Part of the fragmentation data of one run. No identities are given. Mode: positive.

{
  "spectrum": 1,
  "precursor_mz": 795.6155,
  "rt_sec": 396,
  "moz": [184.0741,185.0775,478.3308,496.3381,497.3400,518.3190,606.5518,607.5527],
  "ab": [100,5,3,48,13,4,5,6]
}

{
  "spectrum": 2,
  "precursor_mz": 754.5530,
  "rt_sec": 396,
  "moz": [146.9845,184.0735,268.2267,313.2727,361.2733,362.2762,365.3146,382.2684,383.2751,389.3073,493.3819,495.3552,496.3475,518.3171],
  "ab": [13,100,22,51,12,12,17,66,12,24,11,25,11,27]
}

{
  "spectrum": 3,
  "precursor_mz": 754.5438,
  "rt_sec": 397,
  "moz": [184.0740,260.1982,282.2780,313.2701,337.2715,362.2838,363.2768,382.2672,389.2999,459.2470,467.3728,611.5436,613.5494,754.5405],
  "ab": [100,8,27,11,13,10,9,11,29,13,12,16,21,60]
}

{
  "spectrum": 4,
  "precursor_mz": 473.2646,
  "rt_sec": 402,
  "moz": [120.9686,138.9777,145.9997,187.1053,285.1735,313.2729,314.2704,369.1968,415.2167,433.2332,434.2400,459.2461,467.2122,468.2192],
  "ab": [5,4,9,4,4,14,11,5,8,100,7,4,5,4]
}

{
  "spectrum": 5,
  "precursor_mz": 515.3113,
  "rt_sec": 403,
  "moz": [86.1017,104.1094,105.1142,146.9831,313.2698,459.2467,460.2510,478.3313,479.3257,485.7738,486.2728,515.3120],
  "ab": [3,36,2,5,7,100,7,5,2,4,3,12]
}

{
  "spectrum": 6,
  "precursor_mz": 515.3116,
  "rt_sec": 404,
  "moz": [104.1101,146.9892,184.1088,199.1132,216.9820,313.2797,339.2910,459.2456,460.2498,478.3272,479.3295,486.2762,493.2267,515.3165],
  "ab": [29,3,2,3,3,7,4,100,6,5,4,4,2,12]
}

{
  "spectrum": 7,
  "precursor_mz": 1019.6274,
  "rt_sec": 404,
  "moz": [104.1094,184.0731,185.0787,339.2975,478.3189,496.3376,497.3390,498.3430,518.3215,519.3252,522.3503,544.3374,545.3475,1017.6802],
  "ab": [10,35,6,11,7,100,46,10,17,19,35,24,12,20]
}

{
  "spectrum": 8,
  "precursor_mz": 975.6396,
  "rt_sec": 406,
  "moz": [103.0455,104.1115,184.0742,485.3424,496.3376,497.3443,518.3215,522.3529,523.3516,544.3401,545.3336,630.6349,631.6205,955.7322],
  "ab": [4,8,24,4,100,29,6,35,7,23,16,10,9,7]
}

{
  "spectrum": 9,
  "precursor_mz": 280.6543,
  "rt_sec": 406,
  "moz": [86.0994,112.9938,118.9292,125.0001,136.9336,154.9434,165.0103,181.0273,184.0762,190.9639,192.9571,216.9819,228.9832,240.1013],
  "ab": [22,18,22,22,54,23,18,46,100,65,20,29,20,88]
}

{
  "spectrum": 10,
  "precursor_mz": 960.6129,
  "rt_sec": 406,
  "moz": [118.0880,184.0740,197.1234,339.2892,340.2908,341.2867,480.3070,481.3065,502.2962,522.3505,544.3424,545.3350,546.3376,553.3154],
  "ab": [4,5,4,100,27,4,40,10,4,12,15,4,5,4]
}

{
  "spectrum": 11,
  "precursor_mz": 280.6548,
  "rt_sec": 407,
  "moz": [104.1090,112.9964,125.0038,131.0032,136.9325,149.0154,167.0298,172.9559,180.9591,181.0243,184.0748,190.9648,216.9790,240.0994],
  "ab": [21,15,46,12,16,12,17,12,10,22,100,28,42,56]
}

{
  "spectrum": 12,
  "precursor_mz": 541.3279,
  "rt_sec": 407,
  "moz": [146.9834,164.9933,184.0752,240.0988,339.2874,340.2940,361.2717,372.1882,476.2206,485.2630,486.2657,504.2718,511.7910,541.3256],
  "ab": [26,3,8,9,55,2,2,3,3,100,11,3,3,20]
}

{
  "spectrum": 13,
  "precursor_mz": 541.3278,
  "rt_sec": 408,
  "moz": [86.1023,146.9848,184.0715,184.1170,284.2922,339.2846,340.2935,372.1911,485.2636,486.2739,504.3377,522.3535,522.5249,541.3254],
  "ab": [12,26,6,6,6,28,10,7,100,6,6,6,9,12]
}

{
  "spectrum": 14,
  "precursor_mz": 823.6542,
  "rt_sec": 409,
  "moz": [79.0598,120.0829,125.0223,130.0675,184.0746,185.0737,200.1091,384.1178,522.3540,523.3600,544.3374,650.3698,650.8572,777.2049],
  "ab": [5,7,4,4,100,6,5,4,43,18,5,4,4,4]
}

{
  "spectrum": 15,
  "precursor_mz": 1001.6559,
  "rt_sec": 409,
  "moz": [184.0721,339.2931,462.2999,480.3030,486.2729,518.3068,522.3550,523.3535,524.2665,524.3661,525.3638,544.3309,545.3419,605.5493],
  "ab": [26,13,6,6,4,5,100,28,6,4,3,8,5,4]
}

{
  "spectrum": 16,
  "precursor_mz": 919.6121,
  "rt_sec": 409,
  "moz": [184.0745,299.2915,339.2899,340.2874,397.2730,422.3009,440.3099,441.3131,442.3118,462.2973,463.3036,480.3044,481.3137,482.3585],
  "ab": [6,6,26,18,30,34,100,17,12,31,7,91,14,14]
}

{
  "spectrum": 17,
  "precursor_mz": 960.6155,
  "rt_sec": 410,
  "moz": [339.2899,440.3151,462.2949,480.3062,481.3093,482.3120,482.3578,483.3651,522.3506,960.6068],
  "ab": [8,2,7,100,25,3,20,9,3,3]
}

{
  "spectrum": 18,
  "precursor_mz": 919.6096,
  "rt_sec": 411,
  "moz": [104.1098,266.2819,339.2877,340.2907,419.2513,438.2950,439.3005,462.2956,480.3056,481.3118,482.3116,482.3570,483.3602,484.3617],
  "ab": [6,6,40,10,5,42,10,23,76,22,6,100,31,6]
}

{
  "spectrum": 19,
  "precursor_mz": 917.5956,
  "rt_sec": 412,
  "moz": [339.2895,340.2887,419.2571,438.2981,439.3038,462.2949,463.2980,480.3076,481.3061,482.2570,482.3073,482.3591,483.3611,544.3267],
  "ab": [39,10,4,43,12,22,7,77,16,4,5,100,17,7]
}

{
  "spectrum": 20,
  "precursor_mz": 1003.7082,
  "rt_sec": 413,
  "moz": [104.1101,184.0748,480.3398,481.3438,482.3580,483.3633,484.3676,504.3367,522.3529,523.3561,524.3617,544.3369,1001.6943,1003.7014],
  "ab": [11,7,12,5,61,15,4,4,100,32,6,4,7,19]
}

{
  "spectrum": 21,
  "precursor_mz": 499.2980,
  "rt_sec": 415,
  "moz": [86.1029,104.1138,105.1169,119.0881,184.0744,284.2993,313.2687,314.2852,443.2508,451.2076,453.2268,459.2520,496.3351,497.3327],
  "ab": [11,17,11,10,100,14,17,13,79,17,11,48,13,24]
}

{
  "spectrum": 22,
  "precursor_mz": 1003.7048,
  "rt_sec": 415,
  "moz": [86.1016,104.1092,184.0704,197.1312,438.3047,480.3510,481.3368,482.3604,522.3553,523.3544,524.3497,544.3346,764.0117,894.4963],
  "ab": [8,16,12,5,5,15,8,16,100,21,8,8,4,4]
}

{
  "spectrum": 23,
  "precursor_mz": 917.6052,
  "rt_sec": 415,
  "moz": [104.1109,284.2944,339.2958,438.2923,439.2933,480.3064,480.3433,481.3017,481.3398,482.3608,485.2568,502.3244,544.3356,657.5707],
  "ab": [11,14,10,13,17,26,100,11,12,36,14,12,12,9]
}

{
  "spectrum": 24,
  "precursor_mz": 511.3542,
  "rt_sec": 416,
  "moz": [86.1031,95.0897,104.1137,125.0019,135.0055,135.1187,163.1468,182.9879,184.0741,184.1275,269.0412,325.1939,339.2908,439.3692],
  "ab": [5,6,6,17,5,5,5,5,100,6,5,5,13,5]
}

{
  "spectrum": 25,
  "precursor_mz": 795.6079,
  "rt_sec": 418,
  "moz": [86.0995,128.1112,184.0744,185.0803,267.2616,339.3019,341.2980,361.2360,605.5537,606.5547,607.5551,608.5685,735.5265,795.6119],
  "ab": [2,2,100,8,2,4,2,2,3,18,10,5,2,6]
}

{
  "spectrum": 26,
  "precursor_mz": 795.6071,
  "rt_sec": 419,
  "moz": [184.0746,185.0762,352.2808,605.5476,606.5526,607.5520,608.5715,654.5486,735.5452,795.6104],
  "ab": [100,7,4,5,19,14,3,2,2,4]
}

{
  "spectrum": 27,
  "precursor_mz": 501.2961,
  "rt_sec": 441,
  "moz": [163.1656,164.0081,195.0062,233.0790,341.3062,361.2700,364.9673,443.2552,457.2692,461.2629,462.2644,468.3859,477.2315,495.2439],
  "ab": [2,2,3,2,12,6,2,16,3,100,4,3,4,7]
}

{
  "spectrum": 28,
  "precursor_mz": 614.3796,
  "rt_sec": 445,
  "moz": [126.0545,138.0564,168.0677,186.0778,204.0852,252.2668,264.2679,265.2703,282.2773,366.1379,502.4947,520.5048,521.5134,546.3449],
  "ab": [14,100,28,30,57,12,53,17,20,21,22,45,21,15]
}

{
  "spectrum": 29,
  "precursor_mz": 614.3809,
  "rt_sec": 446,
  "moz": [126.0589,138.0568,139.0610,144.0679,168.0660,186.0775,204.0884,264.2672,265.2708,282.2780,366.1397,502.5000,520.5078,521.5133],
  "ab": [15,100,11,13,50,36,35,89,32,11,18,26,66,18]
}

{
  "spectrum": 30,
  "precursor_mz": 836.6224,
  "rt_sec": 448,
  "moz": [104.1106,184.0749,185.0750,251.1212,361.2740,362.2806,474.3787,575.5063,651.5272,653.5470,655.5585,695.6276,696.6424,836.6140],
  "ab": [8,100,8,6,8,13,9,10,8,6,14,9,6,13]
}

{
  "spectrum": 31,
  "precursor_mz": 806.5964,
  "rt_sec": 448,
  "moz": [124.9995,146.9847,184.0730,208.0023,265.2484,337.2681,339.2927,603.5237,605.5466,606.5530,619.5609,626.5103,667.6077,804.5430],
  "ab": [7,23,100,14,8,8,8,15,9,8,8,7,7,8]
}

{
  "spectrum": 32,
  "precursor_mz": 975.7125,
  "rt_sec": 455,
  "moz": [104.1100,264.2691,265.2648,466.3316,508.3739,509.3757,510.2935,510.3900,511.3922,532.3673,630.6138,631.6344,954.7287,955.7255],
  "ab": [7,6,2,17,33,12,8,100,34,3,9,6,3,5]
}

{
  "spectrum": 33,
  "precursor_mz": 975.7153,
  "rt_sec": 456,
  "moz": [264.2701,466.3301,508.3705,509.3837,510.2947,510.3943,511.3996,612.6025,613.6156,630.6185,631.6197,632.6255,954.7196,955.7273],
  "ab": [37,43,100,39,14,92,31,17,12,82,48,15,21,25]
}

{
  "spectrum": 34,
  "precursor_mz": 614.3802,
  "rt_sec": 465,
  "moz": [126.0581,138.0571,139.0610,168.0670,186.0776,204.0874,264.2677,265.2711,282.2792,366.1400,502.4993,504.5119,520.5067,521.5140],
  "ab": [12,82,13,56,24,53,100,20,15,28,17,10,56,22]
}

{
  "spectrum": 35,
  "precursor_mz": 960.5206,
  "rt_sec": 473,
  "moz": [120.0812,237.1223,238.1277,650.3391,683.3076,685.8400,686.3311,783.3895,881.4624,889.9755,930.4924,930.8279,931.1731,956.0525],
  "ab": [21,100,10,15,10,12,9,9,24,10,12,9,12,10]
}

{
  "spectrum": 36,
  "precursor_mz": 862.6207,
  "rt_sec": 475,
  "moz": [184.0747,264.2692,339.2727,502.4920,520.4926,521.5153,571.8264,601.5159,603.5292,604.5277,605.5499,606.5540,844.6329,845.6051],
  "ab": [58,19,12,15,18,13,12,26,96,33,100,33,12,13]
}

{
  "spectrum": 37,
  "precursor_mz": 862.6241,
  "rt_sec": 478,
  "moz": [95.0870,164.9936,184.0736,185.0839,264.2667,389.3002,520.5092,601.5135,602.5236,603.5295,604.5381,605.5493,606.5422,683.5773],
  "ab": [10,10,66,11,29,12,29,24,17,51,14,100,34,10]
}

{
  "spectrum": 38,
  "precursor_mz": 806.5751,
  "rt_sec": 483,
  "moz": [104.1115,146.9827,184.0740,185.0806,264.2714,337.2725,361.2735,362.2724,605.5461,621.4918,623.4965,747.4841,804.5476,806.5640],
  "ab": [4,4,100,7,4,5,14,5,8,4,4,4,7,7]
}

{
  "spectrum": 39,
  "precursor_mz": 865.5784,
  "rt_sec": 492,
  "moz": [184.0758,204.0975,264.2663,282.2762,299.2881,341.3024,445.2074,520.5127,602.5190,603.5365,604.5510,605.5480,606.5553,607.5657],
  "ab": [33,8,14,7,7,7,8,12,8,36,18,100,17,7]
}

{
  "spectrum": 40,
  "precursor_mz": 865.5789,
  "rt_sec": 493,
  "moz": [135.1185,184.0753,185.0756,204.0870,264.2678,427.3274,520.4998,521.5069,601.5212,603.5316,604.5362,605.5467,606.5494,681.5778],
  "ab": [14,51,9,12,15,10,9,16,10,46,43,100,49,8]
}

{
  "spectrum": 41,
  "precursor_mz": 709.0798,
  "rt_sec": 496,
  "moz": [101.0638,184.0746,185.0753,186.0773,239.1334,340.3004,342.3087,525.4068,564.5381,571.5829,690.3486,706.5692,707.5638,709.0754],
  "ab": [5,100,8,6,4,5,3,4,6,3,3,12,14,6]
}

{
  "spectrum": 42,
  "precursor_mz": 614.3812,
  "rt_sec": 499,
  "moz": [138.0566,168.0661,186.0747,204.0912,264.2696,265.2740,282.2800,366.1382,367.1510,490.4881,502.4925,504.5180,520.5095,521.5096],
  "ab": [100,46,19,31,66,24,17,24,12,15,12,12,31,22]
}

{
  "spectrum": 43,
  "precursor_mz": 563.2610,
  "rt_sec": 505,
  "moz": [86.0993,104.1112,105.1112,124.9379,125.0026,184.0740,282.2880,309.3606,501.3245,502.3181,503.2851,504.2684,506.2547,563.2634],
  "ab": [20,86,19,7,13,100,11,8,24,14,7,13,11,95]
}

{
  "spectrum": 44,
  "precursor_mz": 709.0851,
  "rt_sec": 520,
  "moz": [184.0746,185.0773,186.0812,564.5447,565.5408,566.5520,591.4633,705.5794,706.5808,707.5782],
  "ab": [100,20,12,2,4,3,2,11,7,4]
}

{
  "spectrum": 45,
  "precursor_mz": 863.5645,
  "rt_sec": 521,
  "moz": [123.1178,125.1375,184.0733,185.0737,264.2661,548.2707,601.5148,602.5088,603.5342,604.5484,605.5507,614.4459,860.6140,861.6144],
  "ab": [9,6,100,10,6,7,17,10,38,13,62,6,7,9]
}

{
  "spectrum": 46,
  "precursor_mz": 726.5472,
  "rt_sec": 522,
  "moz": [86.1020,146.9836,184.0750,337.2733,339.2875,340.2904,390.2735,392.2935,542.4911,543.4896,585.5206,666.4800,667.4839,726.5528],
  "ab": [12,16,38,100,82,12,11,17,77,25,26,67,23,19]
}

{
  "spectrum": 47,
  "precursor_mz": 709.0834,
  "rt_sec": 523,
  "moz": [184.0740,185.0788,186.0782,705.5782,706.5798],
  "ab": [100,22,13,12,7]
}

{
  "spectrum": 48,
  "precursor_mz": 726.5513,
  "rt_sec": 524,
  "moz": [146.9843,184.0758,185.0756,337.2742,338.2763,339.2901,392.2911,542.4897,543.4935,585.5237,666.4821,667.4850,668.4846,726.5580],
  "ab": [16,34,9,67,10,58,12,92,39,15,100,47,9,24]
}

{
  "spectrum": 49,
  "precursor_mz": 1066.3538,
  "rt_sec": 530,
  "moz": [184.0746,500.6894,703.5715,704.5756,705.5759,706.5823,721.5457,725.5524,726.5590,765.5637,768.5864,780.5617,794.6183,1063.1217],
  "ab": [67,7,100,37,13,7,7,52,23,9,18,7,9,8]
}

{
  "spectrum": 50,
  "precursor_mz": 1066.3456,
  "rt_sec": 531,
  "moz": [184.0730,534.3839,703.5703,704.5799,705.5714,706.5820,725.5467,726.5561,768.6017,791.5669,810.5698,901.5280,1056.6176,1064.0984],
  "ab": [47,6,100,34,13,10,26,20,7,5,7,7,8,7]
}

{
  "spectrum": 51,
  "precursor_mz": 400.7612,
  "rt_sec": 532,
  "moz": [157.0206,184.0770,201.0715,207.0675,242.0738,252.1438,259.9977,263.0767,264.2788,292.9907,328.1837,341.1251,369.8776,379.2538],
  "ab": [8,100,9,9,9,10,8,10,14,9,9,9,10,13]
}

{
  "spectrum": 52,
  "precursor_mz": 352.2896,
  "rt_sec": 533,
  "moz": [86.1000,104.1103,110.0998,123.1182,125.0023,184.0746,184.1252,184.1757,264.2693,265.1697,265.2748,266.2859,273.1176,291.1619],
  "ab": [3,6,3,3,12,100,4,3,71,3,27,3,3,3]
}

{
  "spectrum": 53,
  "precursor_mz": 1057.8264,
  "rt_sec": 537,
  "moz": [184.0735,367.1418,440.2509,666.4794,667.4921,725.5530,726.5554,727.5568,728.5659,740.5493,768.5759,768.6306,797.5734,909.0233],
  "ab": [3,2,2,23,8,100,47,10,4,3,5,3,2,2]
}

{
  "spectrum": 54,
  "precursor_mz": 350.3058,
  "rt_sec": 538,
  "moz": [80.0718,82.0670,86.1018,98.9900,125.0027,149.1324,150.0982,167.0052,184.0742,208.2005,264.2663,264.3286,265.2791,266.2865],
  "ab": [9,9,8,10,16,5,7,9,100,7,64,7,9,7]
}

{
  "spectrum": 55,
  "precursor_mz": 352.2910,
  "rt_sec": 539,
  "moz": [79.0529,86.1012,91.0561,123.1171,125.0055,184.0740,185.0773,186.0736,230.1318,257.2761,264.2688,265.2731,284.2938,317.1070],
  "ab": [4,6,5,4,13,100,8,3,3,5,77,11,3,3]
}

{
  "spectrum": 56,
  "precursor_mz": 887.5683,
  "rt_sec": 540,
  "moz": [184.0760,185.0742,283.0168,341.3048,342.3074,542.4655,627.2704,627.5303,628.5292,629.5464,667.5004,723.5281,884.7363,885.7614],
  "ab": [100,25,32,11,8,7,7,25,13,25,7,7,28,10]
}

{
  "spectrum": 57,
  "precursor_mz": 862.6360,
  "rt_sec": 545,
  "moz": [184.0742,185.0793,361.2680,387.2894,601.5529,603.5458,605.5531,675.5237,744.5907,807.5723,858.5963,859.6060,860.6085,862.6276],
  "ab": [100,14,10,9,6,7,13,7,7,8,7,7,7,13]
}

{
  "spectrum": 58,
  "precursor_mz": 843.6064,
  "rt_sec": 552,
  "moz": [184.0744,185.0790,389.2947,655.5690,656.5651,659.5323,783.5338,784.5258,784.5663,785.4818,785.5446,810.6751,840.5939,843.6115],
  "ab": [100,6,6,4,6,5,16,6,5,3,5,3,5,6]
}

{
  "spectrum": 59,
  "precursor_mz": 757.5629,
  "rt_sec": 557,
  "moz": [184.0752,185.0774,337.2750,339.2867,613.5571,614.5575,615.5630,616.5697,617.5873,755.5740,757.5596],
  "ab": [100,5,3,6,7,6,2,2,3,2,5]
}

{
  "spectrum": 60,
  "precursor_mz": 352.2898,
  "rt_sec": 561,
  "moz": [82.0690,96.0844,98.9833,109.1008,123.1143,125.0050,126.0123,184.0755,198.2229,236.2298,264.2675,265.2679,293.1288,309.1614],
  "ab": [5,6,6,5,6,5,5,100,6,6,61,14,5,5]
}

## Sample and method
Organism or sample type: Homo sapiens
Mass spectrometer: maXis
Sample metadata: extract: ethyl acetate and methanol; material: sputum; method: Bruker maXis Impact II, C18 reversed-phase LC-MS/MS; clinical group: cystic fibrosis
Dataset: Longitudinal CF Sputum Samples
Keywords: Cystic Fibrosis
